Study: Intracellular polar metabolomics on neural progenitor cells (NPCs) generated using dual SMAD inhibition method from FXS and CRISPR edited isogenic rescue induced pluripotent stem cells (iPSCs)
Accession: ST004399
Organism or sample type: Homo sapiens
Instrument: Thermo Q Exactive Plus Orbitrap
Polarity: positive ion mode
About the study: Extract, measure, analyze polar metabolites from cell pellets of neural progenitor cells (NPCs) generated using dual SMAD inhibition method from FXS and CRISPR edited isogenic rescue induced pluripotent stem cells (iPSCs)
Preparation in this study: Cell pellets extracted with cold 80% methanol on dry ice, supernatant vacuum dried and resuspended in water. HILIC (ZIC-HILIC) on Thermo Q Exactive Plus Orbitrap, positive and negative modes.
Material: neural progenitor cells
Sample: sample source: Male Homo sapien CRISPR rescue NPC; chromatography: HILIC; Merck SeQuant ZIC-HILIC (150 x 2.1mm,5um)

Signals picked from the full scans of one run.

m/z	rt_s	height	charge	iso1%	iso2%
146.165	415	8.1e5	-	-	-
88.076	416	8.4e6	-	-	-
72.081	416	1.6e6	-	-	-
122.081	417	1.0e7	-	-	-
218.113	417	7.5e6	1	9	-
104.071	419	1.4e6	-	-	-
124.087	420	2.7e6	-	-	-
140.118	420	1.7e6	-	-	-
126.055	420	1.2e6	-	-	-
126.103	420	1.1e6	-	-	-
123.040	422	1.9e6	1	6	17
164.067	422	6.5e5	1	12	-
87.044	425	1.3e7	1	4	1
104.118	425	2.3e6	-	-	-
146.117	426	1.2e8	1	0	-
162.112	426	7.7e7	1	8	-
147.121	426	9.4e6	1	3	-
113.107	426	3.5e6	-	-	-
88.076	427	9.4e6	1	5	-
105.102	427	8.7e6	1	5	-
74.097	427	6.4e6	-	-	-
138.102	427	2.7e6	-	-	-
125.071	427	1.7e6	-	-	-
87.092	427	1.6e6	1	5	-
127.087	429	9.9e5	-	-	-
104.107	430	7.8e6	1	6	-
198.089	435	2.8e6	1	8	-
88.112	435	1.3e6	1	6	-
303.137	435	7.3e5	-	-	-
147.022	436	6.3e5	-	-	-
113.107	437	2.9e6	-	-	-
100.112	437	9.3e5	1	6	-
74.097	439	6.4e6	-	-	-
126.055	439	1.2e6	-	-	-
255.100	443	9.6e5	-	-	-
115.087	443	8.6e5	1	8	-
252.144	443	7.3e5	-	-	-
380.165	446	1.1e6	1	17	-
126.055	449	9.0e5	-	-	-
340.047	456	9.0e5	-	-	-
499.056	456	7.2e5	-	-	-
336.053	456	6.3e5	-	-	-
501.053	456	6.3e5	-	-	-
713.066	457	1.1e6	1	8	81
338.050	457	1.1e6	-	-	-
711.069	457	1.0e6	1	7	-
446.053	457	9.4e5	-	-	-
444.056	457	8.5e5	-	-	-
178.071	460	8.6e5	1	6	-
212.095	463	3.7e7	1	8	4
102.055	465	3.2e6	-	-	-
88.076	466	7.6e6	-	-	-
104.118	466	1.9e6	-	-	-
126.103	467	1.2e6	-	-	-
120.066	469	1.6e7	1	5	-
74.061	469	4.1e6	1	4	-
106.086	469	1.2e6	1	4	-
113.107	470	2.4e6	-	-	-
87.092	470	1.6e6	-	-	-
126.055	470	1.4e6	-	-	-
111.092	470	1.2e6	-	-	-
127.123	472	9.9e5	-	-	-
156.077	473	1.8e7	1	7	-
110.071	473	5.4e6	1	6	-
90.055	473	1.6e6	-	-	-
178.122	476	4.9e6	-	-	-
138.102	476	3.7e6	1	7	-
140.118	476	3.4e6	-	-	-
111.055	476	2.5e6	1	5	-
126.055	476	1.7e6	1	8	-
126.103	476	1.5e6	-	-	-
152.118	476	1.5e6	-	-	-
95.061	476	1.3e6	1	6	-
203.175	476	1.3e6	1	10	-
141.102	476	1.2e6	-	-	-
195.113	476	1.2e6	-	-	-
213.123	476	8.4e5	1	13	-
194.129	476	8.1e5	-	-	-
212.139	476	8.0e5	-	-	-
177.102	476	7.7e5	-	-	-
112.087	476	7.3e5	-	-	-
230.150	476	6.5e5	-	-	-
132.077	477	5.5e7	1	5	1
122.081	477	8.7e6	-	-	-
114.066	477	1.9e6	1	6	-
111.092	477	1.3e6	-	-	-
133.074	477	6.8e5	-	-	-
258.110	479	5.4e6	1	8	-
104.118	479	3.2e6	1	6	-
90.055	480	7.6e6	1	4	-
104.107	480	7.3e6	1	6	-
126.103	480	1.5e6	-	-	-
127.087	480	1.4e6	1	6	-
86.097	480	8.1e5	-	-	-
105.102	482	1.1e7	-	-	-
113.107	482	2.7e6	-	-	-
129.066	483	2.4e7	1	6	1
83.061	483	3.5e6	1	6	-
88.076	485	1.1e7	-	-	-
84.045	485	8.7e6	-	-	-
87.092	485	2.7e6	1	5	-
261.126	485	9.3e5	-	-	-
74.097	486	5.8e6	-	-	-
131.118	486	3.9e6	1	6	-
138.102	486	2.7e6	-	-	-
101.071	486	2.0e6	-	-	-
123.040	486	2.0e6	-	-	-
146.165	486	1.3e6	-	-	-
156.042	486	8.6e5	-	-	-
280.186	486	6.5e5	-	-	-
84.045	487	3.5e7	-	-	-
348.070	487	1.0e6	1	12	-
250.051	489	2.3e6	-	-	-
152.032	489	9.1e5	-	-	-
147.069	489	7.4e5	-	-	-
229.118	489	7.3e5	1	13	-
169.058	490	8.2e6	1	6	-
148.079	492	1.4e7	1	12	-
332.561	492	1.7e6	2	21	-
151.048	492	1.6e6	1	8	-
125.071	492	1.4e6	-	-	-
128.071	492	6.3e5	-	-	-
130.050	493	2.6e8	1	6	1
147.076	493	2.5e8	1	0	1
84.045	493	6.1e7	1	5	-
123.055	493	1.1e7	1	8	-
101.071	493	5.6e6	1	5	-
148.073	493	2.0e6	1	7	-
86.060	493	1.6e6	-	-	-
102.055	493	1.3e6	-	-	-
185.032	493	6.7e5	-	-	-
80.050	493	6.4e5	-	-	-
664.115	495	7.6e6	1	25	6
171.076	495	6.3e6	1	8	-
110.027	495	3.3e6	1	3	-
104.107	495	2.9e6	-	-	-
133.061	495	1.8e6	-	-	-
131.047	495	9.3e5	-	-	-
315.114	495	7.2e5	-	-	-
146.092	496	1.6e6	-	-	-
101.071	497	4.6e6	-	-	-
234.077	497	3.6e6	-	-	-
133.061	500	3.6e6	1	4	-
576.192	500	1.2e6	1	23	-
365.105	502	7.8e6	1	14	3
132.077	503	2.8e6	-	-	-
74.097	504	6.1e6	-	-	-
104.107	504	2.4e6	-	-	-
123.040	504	2.2e6	-	-	-
87.092	504	1.8e6	-	-	-
473.119	504	1.1e6	1	20	-
138.102	506	2.4e6	-	-	-
140.118	506	2.0e6	-	-	-
124.087	506	1.9e6	-	-	-
250.093	506	1.6e6	-	-	-
164.118	506	9.0e5	-	-	-
90.055	506	7.4e5	-	-	-
165.102	506	6.6e5	-	-	-
88.076	507	1.1e7	-	-	-
361.182	509	7.8e5	1	13	-
113.107	512	3.6e6	-	-	-
87.044	512	1.4e6	-	-	-
308.091	513	5.5e7	1	10	4
122.081	513	6.6e6	-	-	-
104.071	513	4.8e6	1	4	-
123.040	513	2.0e6	-	-	-
179.048	513	1.6e6	-	-	-
180.032	513	1.4e6	1	5	5
346.046	513	8.1e5	-	-	-
330.072	514	7.8e6	1	12	5
104.118	516	3.0e6	-	-	-
124.087	516	1.7e6	-	-	-
114.103	516	8.8e5	-	-	-
106.050	517	2.6e6	-	-	-
87.092	517	1.8e6	-	-	-
72.081	517	1.6e6	-	-	-
298.096	519	7.0e5	-	-	-
128.118	519	6.8e5	-	-	-
317.082	519	6.8e5	-	-	-
131.034	519	6.3e5	-	-	-
148.060	520	1.5e8	1	0	1
130.050	520	6.1e7	1	6	1
84.045	520	3.6e7	1	5	-
399.144	520	1.2e7	1	14	4
102.055	520	1.1e7	1	5	-
149.064	520	8.5e6	1	14	-
171.076	520	1.7e6	1	11	-
340.027	520	1.4e6	-	-	-
125.000	522	1.7e6	-	-	-
104.107	523	2.9e6	-	-	-
148.054	523	1.0e6	-	-	-
206.055	524	3.4e6	1	4	-
222.029	524	1.0e6	-	-	-
184.089	524	9.7e5	-	-	-
184.095	524	7.3e5	-	-	-
378.123	524	6.8e5	2	59	-
183.993	524	6.4e5	-	-	-
98.984	526	8.7e5	-	-	-
582.209	526	6.5e5	1	25	-
184.073	527	6.4e8	1	5	1
